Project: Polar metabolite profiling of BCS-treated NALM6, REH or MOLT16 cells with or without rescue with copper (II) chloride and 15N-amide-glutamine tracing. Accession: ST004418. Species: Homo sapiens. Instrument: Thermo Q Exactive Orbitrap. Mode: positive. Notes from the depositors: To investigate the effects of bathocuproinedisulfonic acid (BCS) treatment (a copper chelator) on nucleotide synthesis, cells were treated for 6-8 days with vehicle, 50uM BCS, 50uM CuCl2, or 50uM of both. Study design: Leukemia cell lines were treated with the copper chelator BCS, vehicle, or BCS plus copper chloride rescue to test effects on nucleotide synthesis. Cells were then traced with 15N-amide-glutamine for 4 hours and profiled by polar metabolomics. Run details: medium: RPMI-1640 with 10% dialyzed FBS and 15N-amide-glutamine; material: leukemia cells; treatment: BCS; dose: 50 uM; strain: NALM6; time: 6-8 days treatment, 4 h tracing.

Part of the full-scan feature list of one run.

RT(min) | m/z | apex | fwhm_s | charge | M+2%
12.04 | 164.103 | 1.9e5 | 44 | - | -
12.07 | 263.087 | 6.3e5 | 15 | 1 | -
12.07 | 675.163 | 4.4e5 | 18 | 1 | 10
12.07 | 245.076 | 2.8e5 | 14 | - | -
12.07 | 117.114 | 6.8e4 | 20 | - | -
12.09 | 249.071 | 3.2e5 | 15 | - | -
12.09 | 428.083 | 2.2e5 | 51 | - | -
12.09 | 259.021 | 8.6e4 | 17 | - | -
12.09 | 427.086 | 7.0e4 | 24 | - | -
12.17 | 142.939 | 1.8e5 | 15 | - | -
12.17 | 507.941 | 1.3e5 | 20 | - | -
12.17 | 445.027 | 8.9e4 | 24 | - | -
12.17 | 201.040 | 6.9e4 | 21 | - | -
12.19 | 484.976 | 6.1e5 | 17 | - | -
12.19 | 485.972 | 6.0e5 | 18 | 1 | -
12.19 | 503.000 | 4.5e5 | 18 | 1 | -
12.19 | 487.085 | 2.1e5 | 21 | 1 | -
12.19 | 506.944 | 1.5e5 | 18 | - | -
12.19 | 548.971 | 1.4e5 | 18 | 1 | -
12.19 | 507.956 | 1.3e5 | 35 | - | -
12.19 | 547.973 | 1.2e5 | 20 | - | -
12.19 | 466.013 | 8.1e4 | 17 | - | -
12.19 | 518.173 | 7.4e4 | 15 | - | -
12.22 | 444.031 | 4.4e5 | 26 | - | -
12.22 | 502.003 | 4.2e5 | 20 | - | -
12.22 | 506.958 | 1.4e5 | 32 | - | -
12.22 | 475.988 | 8.8e4 | 18 | - | -
12.22 | 97.029 | 6.7e4 | 15 | - | -
12.25 | 447.022 | 9.1e4 | 24 | - | -
12.27 | 320.060 | 7.2e5 | 14 | 1 | -
12.27 | 292.981 | 3.9e5 | 15 | - | -
12.27 | 176.995 | 3.5e5 | 15 | - | -
12.27 | 93.022 | 7.7e4 | 201 | - | -
12.30 | 307.076 | 6.7e5 | 14 | - | -
12.30 | 310.008 | 5.7e5 | 15 | - | -
12.30 | 384.076 | 3.9e5 | 27 | 1 | 10
12.30 | 314.963 | 2.6e5 | 15 | - | -
12.30 | 401.102 | 1.0e5 | 20 | - | -
12.30 | 301.065 | 7.9e4 | 20 | - | -
12.32 | 406.058 | 1.9e5 | 29 | - | -
12.32 | 245.040 | 1.8e5 | 15 | - | -
12.32 | 389.031 | 1.8e5 | 17 | - | -
12.32 | 305.060 | 7.7e4 | 12 | - | -
12.35 | 362.984 | 7.1e5 | 23 | - | -
12.35 | 400.969 | 2.2e5 | 21 | - | -
12.35 | 680.994 | 1.1e5 | 14 | - | -
12.35 | 356.081 | 1.1e5 | 17 | - | -
12.35 | 396.076 | 8.5e4 | 30 | - | -
12.37 | 215.017 | 3.3e5 | 18 | - | -
12.37 | 426.965 | 1.3e5 | 21 | - | -
12.37 | 382.958 | 9.6e4 | 20 | - | -
12.37 | 724.960 | 7.8e4 | 14 | - | -
12.40 | 384.966 | 3.6e5 | 20 | - | -
12.40 | 606.085 | 2.1e5 | 15 | 1 | -
12.40 | 440.961 | 1.9e5 | 23 | - | -
12.40 | 702.978 | 1.2e5 | 14 | - | -
12.40 | 127.039 | 8.2e4 | 23 | - | -
12.40 | 372.057 | 7.7e4 | 12 | - | -
12.40 | 406.948 | 7.3e4 | 24 | - | -
12.42 | 363.066 | 4.1e5 | 14 | 1 | -
12.42 | 362.082 | 8.8e4 | 17 | - | -
12.45 | 529.083 | 7.1e4 | 32 | - | -
12.50 | 483.991 | 4.1e5 | 21 | 1 | 25
12.55 | 505.959 | 1.2e5 | 20 | - | -
12.55 | 190.050 | 1.1e5 | 498 | - | -
12.55 | 353.002 | 8.8e4 | 21 | - | -
12.57 | 342.042 | 9.2e4 | 17 | - | -
12.57 | 466.075 | 7.4e4 | 14 | - | -
12.60 | 351.150 | 2.0e5 | 11 | - | -
12.60 | 266.050 | 1.3e5 | 15 | - | -
12.62 | 98.071 | 3.3e5 | 17 | - | -
12.62 | 271.005 | 1.3e5 | 17 | - | -
12.62 | 286.979 | 6.7e4 | 15 | - | -
12.65 | 248.040 | 2.5e5 | 17 | - | -
12.65 | 136.040 | 1.4e5 | 45 | - | -
12.65 | 245.076 | 1.1e5 | 14 | - | -
12.65 | 364.145 | 9.6e4 | 12 | - | -
12.65 | 249.024 | 9.3e4 | 15 | - | -
12.65 | 370.076 | 8.4e4 | 17 | - | -
12.65 | 335.071 | 8.0e4 | 18 | - | -
12.65 | 405.043 | 7.9e4 | 15 | - | -
12.67 | 307.089 | 4.5e5 | 12 | - | -
12.67 | 361.039 | 4.0e5 | 17 | 1 | -
12.67 | 383.021 | 3.7e5 | 18 | 1 | -
12.67 | 329.070 | 3.5e5 | 14 | - | -
12.67 | 400.088 | 2.4e5 | 17 | - | -
12.67 | 378.065 | 2.1e5 | 18 | - | -
12.67 | 288.082 | 1.9e5 | 14 | - | -
12.67 | 289.066 | 1.9e5 | 14 | - | -
12.67 | 159.040 | 1.5e5 | 14 | - | -
12.67 | 350.056 | 1.5e5 | 14 | - | -
12.67 | 611.175 | 1.3e5 | 9 | - | -
12.67 | 88.039 | 9.6e4 | 15 | - | -
12.67 | 398.994 | 7.8e4 | 17 | - | -
12.70 | 285.155 | 1.6e5 | 48 | - | -
12.72 | 189.160 | 3.7e5 | 18 | 1 | -
12.72 | 706.222 | 8.9e4 | 23 | - | -
12.75 | 284.991 | 1.6e5 | 17 | - | -
12.75 | 259.938 | 1.0e5 | 21 | - | -
12.75 | 706.079 | 9.5e4 | 18 | - | -
12.75 | 320.000 | 8.5e4 | 21 | - | -
12.77 | 124.087 | 8.1e5 | 18 | - | -
12.77 | 243.965 | 7.5e5 | 18 | 1 | 5
12.77 | 424.101 | 6.1e5 | 14 | 1 | -
12.77 | 359.057 | 2.8e5 | 95 | - | -
12.77 | 234.077 | 1.8e5 | 26 | - | -
12.77 | 407.042 | 1.6e5 | 18 | - | -
12.77 | 464.940 | 1.3e5 | 17 | - | -
12.77 | 202.181 | 7.1e4 | 450 | - | -
12.80 | 308.090 | 2.3e5 | 92 | - | -
12.80 | 369.248 | 1.9e5 | 23 | - | -
12.80 | 402.086 | 1.3e5 | 17 | - | -
12.80 | 304.022 | 8.0e4 | 21 | - | -
12.80 | 343.026 | 7.5e4 | 26 | - | -
12.80 | 185.129 | 7.2e4 | 21 | - | -
12.82 | 480.098 | 3.4e5 | 18 | 1 | -
12.82 | 333.092 | 2.7e5 | 15 | - | -
12.82 | 485.053 | 2.1e5 | 17 | 1 | -
12.82 | 463.071 | 1.3e5 | 18 | - | -
12.85 | 651.190 | 1.1e5 | 17 | 1 | -
12.85 | 302.242 | 1.0e5 | 197 | - | -
12.85 | 321.044 | 1.0e5 | 24 | - | -
12.87 | 397.087 | 9.7e4 | 23 | - | -
12.87 | 70.065 | 7.0e4 | 18 | - | -
12.90 | 334.076 | 4.7e5 | 14 | 1 | -
12.90 | 115.087 | 3.3e5 | 17 | - | -
12.90 | 134.101 | 1.2e5 | 17 | - | -
12.95 | 617.820 | 1.1e5 | 11 | - | -
13.03 | 162.962 | 2.4e5 | 30 | - | -
13.03 | 446.094 | 2.4e5 | 20 | - | -
13.03 | 180.972 | 1.1e5 | 27 | - | -
13.03 | 511.093 | 6.8e4 | 26 | - | -
13.03 | 451.049 | 6.7e4 | 24 | - | -
13.05 | 184.944 | 1.2e5 | 34 | - | -
13.05 | 618.070 | 1.0e5 | 36 | - | -
13.05 | 433.038 | 7.2e4 | 18 | - | -
13.10 | 253.103 | 3.6e5 | 41 | - | -
13.13 | 339.054 | 1.1e5 | 15 | - | -
13.13 | 988.763 | 6.8e4 | 23 | - | -
13.13 | 988.585 | 6.6e4 | 21 | - | -
13.15 | 563.975 | 1.3e5 | 21 | 1 | -
13.18 | 526.990 | 4.3e5 | 20 | 1 | -
13.18 | 545.983 | 2.1e5 | 23 | - | -
13.18 | 586.993 | 1.8e5 | 23 | 1 | 22
13.18 | 562.992 | 9.3e4 | 18 | - | -
13.18 | 567.961 | 9.0e4 | 18 | - | -
13.20 | 380.081 | 4.9e5 | 17 | 1 | -
13.20 | 545.968 | 2.9e5 | 21 | 1 | 32
13.20 | 407.019 | 8.3e4 | 17 | - | -
13.20 | 548.959 | 6.8e4 | 21 | - | -
13.23 | 345.044 | 3.0e5 | 15 | 1 | -
13.23 | 243.157 | 9.6e4 | 21 | - | -
13.23 | 385.059 | 6.9e4 | 21 | - | -
13.23 | 386.071 | 6.6e4 | 20 | - | -
13.25 | 401.010 | 3.1e5 | 17 | 1 | -
13.28 | 377.118 | 1.3e5 | 12 | - | -
13.28 | 368.081 | 1.1e5 | 20 | - | -
13.28 | 988.645 | 8.1e4 | 29 | - | -
13.31 | 347.071 | 6.7e5 | 15 | 1 | -
13.31 | 369.052 | 1.7e5 | 15 | - | -
13.31 | 988.704 | 7.7e4 | 20 | - | -
13.31 | 513.120 | 7.1e4 | 17 | - | -
13.33 | 161.129 | 2.7e5 | 24 | - | -
13.33 | 399.099 | 9.3e4 | 14 | - | -
13.36 | 152.057 | 2.2e5 | 64 | - | -
13.36 | 144.102 | 1.4e5 | 24 | - | -
13.38 | 373.036 | 1.0e5 | 17 | - | -
13.38 | 520.105 | 9.9e4 | 18 | - | -
13.38 | 617.945 | 9.5e4 | 65 | - | -
13.38 | 518.075 | 7.5e4 | 15 | - | -
13.41 | 457.074 | 2.2e5 | 14 | 1 | -
13.48 | 331.028 | 1.3e5 | 17 | - | -
13.51 | 366.065 | 7.5e5 | 18 | 1 | -
13.51 | 371.021 | 4.4e5 | 17 | 1 | -
13.51 | 348.055 | 1.3e5 | 18 | - | -
13.54 | 393.003 | 1.3e5 | 18 | - | -
13.56 | 255.097 | 1.5e5 | 57 | - | -
13.61 | 443.094 | 1.1e5 | 35 | - | -
13.61 | 618.195 | 6.7e4 | 70 | - | -
13.64 | 425.083 | 7.8e4 | 61 | - | -
13.66 | 474.085 | 1.2e5 | 47 | - | -
13.71 | 172.982 | 8.8e4 | 23 | - | -
13.74 | 234.982 | 2.0e5 | 17 | - | -
13.84 | 347.071 | 2.1e5 | 17 | 1 | -
13.87 | 369.052 | 6.9e4 | 14 | - | -
13.89 | 714.890 | 6.7e4 | 23 | - | -
13.94 | 360.031 | 7.4e5 | 14 | 1 | 6
13.94 | 367.133 | 6.5e5 | 14 | 1 | -
13.94 | 366.039 | 5.2e5 | 15 | 1 | -
13.94 | 246.181 | 4.5e5 | 20 | 1 | -
13.94 | 665.127 | 3.6e5 | 11 | 1 | -
13.94 | 388.021 | 1.5e5 | 15 | - | -
13.94 | 286.055 | 1.5e5 | 15 | - | -
13.94 | 212.056 | 1.4e5 | 14 | - | -
13.94 | 258.060 | 1.1e5 | 15 | - | -
13.97 | 304.065 | 5.2e5 | 15 | 1 | -
13.97 | 276.070 | 1.9e5 | 14 | - | -
13.97 | 194.045 | 1.7e5 | 15 | - | -
13.97 | 382.013 | 8.8e4 | 15 | - | -
13.97 | 714.640 | 7.1e4 | 17 | - | -
13.99 | 136.100 | 1.2e5 | 21 | - | -
13.99 | 476.196 | 9.6e4 | 12 | - | -
13.99 | 468.181 | 8.2e4 | 11 | - | -
14.02 | 129.102 | 1.7e5 | 28 | - | -
14.02 | 84.081 | 1.2e5 | 23 | - | -
14.02 | 315.173 | 9.7e4 | 346 | - | -
14.07 | 124.087 | 7.3e5 | 14 | 1 | -
14.07 | 154.124 | 2.3e5 | 21 | - | -
14.07 | 90.095 | 1.2e5 | 21 | - | -
14.07 | 98.071 | 9.5e4 | 21 | - | -
14.07 | 154.130 | 7.6e4 | 21 | - | -
14.07 | 714.723 | 7.2e4 | 21 | 3 | -
14.10 | 177.109 | 1.5e5 | 20 | - | -
14.10 | 191.077 | 1.2e5 | 24 | - | -
14.10 | 403.047 | 1.1e5 | 20 | - | -
14.10 | 169.095 | 1.0e5 | 23 | - | -
14.10 | 348.055 | 9.3e4 | 18 | - | -
14.10 | 993.904 | 9.1e4 | 37 | - | -
14.17 | 199.091 | 1.5e5 | 24 | - | -
14.38 | 70.065 | 1.7e5 | 8 | - | -
14.40 | 448.049 | 6.9e4 | 32 | - | -
14.43 | 621.315 | 1.5e5 | 18 | - | -
14.43 | 828.587 | 7.3e4 | 24 | - | -
14.45 | 185.118 | 9.5e4 | 14 | - | -
14.45 | 349.039 | 7.4e4 | 18 | - | -
14.48 | 710.217 | 2.1e5 | 39 | - | -
14.48 | 212.165 | 1.5e5 | 500 | - | -
14.48 | 371.020 | 1.3e5 | 21 | - | -
14.48 | 621.690 | 8.1e4 | 12 | - | -
14.48 | 159.149 | 7.2e4 | 366 | - | -
14.50 | 366.065 | 2.4e5 | 17 | - | -
14.50 | 621.440 | 1.5e5 | 33 | - | -
14.53 | 175.125 | 4.7e5 | 21 | - | -
14.53 | 419.314 | 4.4e5 | 569 | - | -
14.53 | 70.065 | 4.3e5 | 26 | - | -
14.53 | 175.109 | 2.6e5 | 9 | - | -
14.53 | 138.105 | 1.7e5 | 9 | - | -
14.53 | 185.134 | 8.7e4 | 30 | - | -
14.53 | 159.096 | 7.5e4 | 29 | - | -
14.53 | 155.107 | 7.2e4 | 451 | - | -
14.55 | 175.111 | 5.9e5 | 14 | - | -
14.55 | 710.360 | 1.9e5 | 15 | - | -
14.55 | 253.096 | 1.9e5 | 29 | - | -
14.55 | 709.787 | 1.8e5 | 27 | - | -
14.55 | 828.086 | 1.3e5 | 18 | - | -
14.55 | 621.190 | 1.2e5 | 64 | - | -
14.55 | 175.182 | 1.1e5 | 20 | - | -
14.55 | 828.421 | 9.4e4 | 17 | - | -
14.55 | 175.105 | 9.1e4 | 26 | - | -
14.58 | 709.931 | 3.1e5 | 30 | - | -
14.58 | 621.566 | 1.2e5 | 17 | - | -
14.58 | 235.056 | 9.6e4 | 21 | - | -
14.58 | 73.063 | 7.9e4 | 12 | - | -
14.60 | 175.127 | 5.9e5 | 26 | - | -
14.60 | 175.180 | 1.6e5 | 24 | - | -
14.60 | 219.109 | 1.3e5 | 20 | - | -
14.60 | 371.211 | 1.2e5 | 12 | - | -
14.60 | 241.064 | 8.2e4 | 20 | - | -
14.60 | 238.114 | 7.9e4 | 20 | - | -
14.60 | 101.060 | 7.3e4 | 451 | - | -
14.60 | 161.096 | 7.1e4 | 265 | - | -
14.60 | 381.219 | 7.0e4 | 14 | - | -
14.60 | 391.051 | 6.9e4 | 23 | - | -
14.60 | 349.229 | 6.8e4 | 15 | - | -
14.60 | 452.102 | 6.7e4 | 21 | - | -
14.60 | 259.074 | 6.6e4 | 23 | - | -
14.63 | 219.083 | 5.5e5 | 23 | 1 | -
14.63 | 207.109 | 3.3e5 | 23 | - | -
14.63 | 167.104 | 2.0e5 | 26 | - | -
14.63 | 179.091 | 1.4e5 | 21 | - | -
14.63 | 229.091 | 1.3e5 | 23 | - | -
14.63 | 185.121 | 1.3e5 | 21 | - | -
14.63 | 175.056 | 1.1e5 | 24 | - | -
14.63 | 827.919 | 8.3e4 | 47 | 3 | -
14.63 | 993.301 | 8.2e4 | 14 | - | -
14.63 | 74.024 | 6.9e4 | 27 | - | -
14.65 | 175.112 | 5.8e5 | 21 | - | -
14.65 | 184.130 | 3.4e5 | 29 | - | -
14.65 | 116.071 | 3.0e5 | 38 | 1 | -
14.65 | 138.106 | 1.9e5 | 20 | - | -
14.65 | 175.058 | 1.4e5 | 26 | - | -
14.65 | 157.109 | 1.3e5 | 27 | - | -
14.65 | 993.503 | 1.1e5 | 36 | - | -
14.65 | 175.134 | 9.6e4 | 23 | - | -
14.65 | 213.075 | 9.6e4 | 21 | - | -
14.65 | 186.134 | 8.9e4 | 24 | - | -
14.65 | 122.085 | 6.7e4 | 26 | - | -
14.68 | 185.136 | 1.6e5 | 26 | - | -
14.68 | 75.076 | 1.1e5 | 20 | - | -
14.68 | 709.643 | 1.0e5 | 9 | 1 | -
14.68 | 175.136 | 6.9e4 | 24 | - | -
14.70 | 420.318 | 1.2e5 | 501 | - | -
14.70 | 428.035 | 7.5e4 | 17 | - | -
14.73 | 172.134 | 2.1e5 | 494 | - | -
14.73 | 710.074 | 1.9e5 | 68 | - | -
14.73 | 187.132 | 1.0e5 | 26 | - | -
14.73 | 710.502 | 8.9e4 | 35 | - | -
14.73 | 172.142 | 8.7e4 | 270 | - | -
14.78 | 993.704 | 9.8e4 | 61 | - | -
14.83 | 993.903 | 8.0e4 | 32 | - | -
14.91 | 175.113 | 1.6e5 | 11 | - | -
14.93 | 391.959 | 8.4e4 | 275 | - | -
14.96 | 521.064 | 6.9e4 | 23 | - | -
15.03 | 220.925 | 7.3e4 | 238 | - | -
15.42 | 142.948 | 1.2e5 | 279 | - | -
15.57 | 218.186 | 1.1e5 | 142 | - | -
15.68 | 230.027 | 9.8e4 | 179 | - | -
15.86 | 456.938 | 1.6e5 | 19 | 1 | -
16.27 | 207.098 | 6.7e4 | 45 | - | -
16.42 | 180.045 | 7.3e4 | 235 | - | -
16.45 | 246.001 | 7.9e4 | 178 | - | -
16.71 | 382.875 | 8.6e4 | 235 | - | -
16.84 | 276.195 | 1.5e5 | 501 | - | -
17.12 | 289.247 | 9.7e4 | 105 | - | -
17.14 | 322.909 | 1.4e5 | 232 | 1 | -
17.25 | 218.936 | 7.5e4 | 213 | - | -
17.27 | 221.017 | 7.9e4 | 248 | - | -
17.33 | 280.983 | 7.2e4 | 218 | - | -
17.38 | 396.914 | 1.1e5 | 224 | - | -
17.38 | 278.902 | 9.0e4 | 229 | - | -
17.45 | 400.886 | 1.2e5 | 235 | 1 | -
17.48 | 274.994 | 9.5e4 | 196 | - | -
17.51 | 256.983 | 9.2e4 | 238 | - | -
17.51 | 311.944 | 8.9e4 | 164 | - | -
17.56 | 164.103 | 1.6e5 | 79 | - | -
17.61 | 304.898 | 1.2e5 | 230 | - | -
17.61 | 198.001 | 8.8e4 | 181 | - | -
17.66 | 375.936 | 1.8e5 | 200 | 1 | -
17.74 | 452.880 | 1.4e5 | 164 | - | -
17.74 | 97.991 | 8.4e4 | 357 | - | -
17.76 | 197.017 | 1.3e5 | 200 | - | -
17.82 | 351.936 | 2.2e5 | 173 | - | -
17.87 | 244.932 | 1.0e5 | 239 | - | -
17.92 | 378.899 | 1.1e5 | 184 | - | -
18.15 | 440.942 | 1.3e5 | 40 | - | -
18.18 | 143.040 | 2.8e5 | 229 | - | -
18.38 | 297.959 | 1.5e5 | 176 | - | -
18.38 | 140.959 | 8.9e4 | 232 | - | -
18.44 | 374.902 | 3.4e5 | 136 | - | -
18.44 | 161.050 | 1.0e5 | 164 | - | -
18.44 | 422.866 | 9.8e4 | 60 | 1 | -
18.49 | 438.841 | 1.1e5 | 74 | - | -
18.49 | 418.892 | 7.2e4 | 99 | - | -
18.51 | 273.960 | 8.8e4 | 136 | - | -
18.54 | 158.165 | 8.0e5 | 20 | - | -
18.54 | 344.891 | 7.1e4 | 156 | - | -
18.54 | 162.929 | 6.8e4 | 74 | - | -
18.56 | 164.930 | 1.4e5 | 115 | - | -
18.56 | 119.040 | 8.6e4 | 138 | - | -
18.56 | 378.873 | 7.7e4 | 31 | - | -
18.59 | 144.928 | 5.8e5 | 67 | - | -
18.59 | 186.944 | 1.8e5 | 40 | - | -
18.59 | 296.925 | 1.7e5 | 56 | - | -
18.59 | 202.922 | 1.3e5 | 37 | - | -
18.59 | 218.949 | 1.1e5 | 20 | - | -
18.59 | 266.914 | 9.8e4 | 39 | - | -
18.62 | 202.934 | 1.0e5 | 22 | - | -
18.62 | 362.897 | 7.8e4 | 23 | - | -
18.62 | 184.920 | 6.7e4 | 25 | - | -
18.64 | 292.907 | 1.2e5 | 11 | - | -
18.64 | 266.896 | 8.2e4 | 9 | - | -
18.67 | 396.847 | 8.0e4 | 17 | - | -
18.67 | 464.843 | 7.6e4 | 9 | - | -
18.74 | 170.097 | 1.7e5 | 504 | - | -
18.77 | 199.145 | 1.4e5 | 506 | - | -
18.77 | 228.232 | 7.0e4 | 447 | - | -
18.79 | 213.160 | 1.6e5 | 509 | - | -
18.79 | 237.163 | 1.3e5 | 111 | - | -
18.79 | 163.075 | 7.3e4 | 12 | - | -
18.82 | 136.022 | 4.5e5 | 524 | - | -
18.82 | 163.112 | 2.1e5 | 371 | - | -
18.84 | 433.330 | 1.5e5 | 561 | - | -
18.84 | 163.133 | 1.5e5 | 504 | - | -
18.87 | 128.992 | 7.7e5 | 6 | - | -
18.87 | 159.169 | 2.5e5 | 36 | - | -
18.87 | 329.004 | 2.4e5 | 517 | - | -
18.89 | 327.007 | 2.0e5 | 504 | - | -
18.89 | 79.646 | 1.6e5 | 9 | - | -
18.89 | 288.195 | 1.3e5 | 260 | - | -
18.91 | 84.963 | 5.5e5 | 13 | - | -
18.91 | 250.891 | 2.1e5 | 12 | - | -
18.91 | 141.139 | 2.0e5 | 25 | - | -
18.91 | 200.184 | 1.5e5 | 506 | - | -
18.91 | 976.662 | 1.5e5 | 10 | - | -
18.91 | 100.752 | 1.1e5 | 9 | - | -
18.94 | 106.972 | 2.9e5 | 10 | - | -
18.94 | 75.200 | 2.4e5 | 20 | - | -
18.94 | 77.642 | 2.0e5 | 22 | - | -
18.94 | 128.930 | 1.9e5 | 10 | - | -
18.94 | 82.089 | 1.9e5 | 9 | - | -
18.94 | 72.081 | 1.8e5 | 17 | - | -
18.94 | 719.300 | 1.5e5 | 7 | - | -
18.96 | 119.086 | 6.6e5 | 332 | - | -
18.96 | 812.301 | 5.0e5 | 13 | - | -
18.96 | 718.829 | 3.9e5 | 28 | - | -
18.96 | 991.757 | 3.9e5 | 25 | - | -
18.96 | 761.789 | 3.5e5 | 22 | - | -
18.96 | 168.938 | 3.5e5 | 17 | - | -
18.96 | 695.846 | 3.5e5 | 29 | - | -
18.96 | 298.921 | 2.9e5 | 30 | - | -
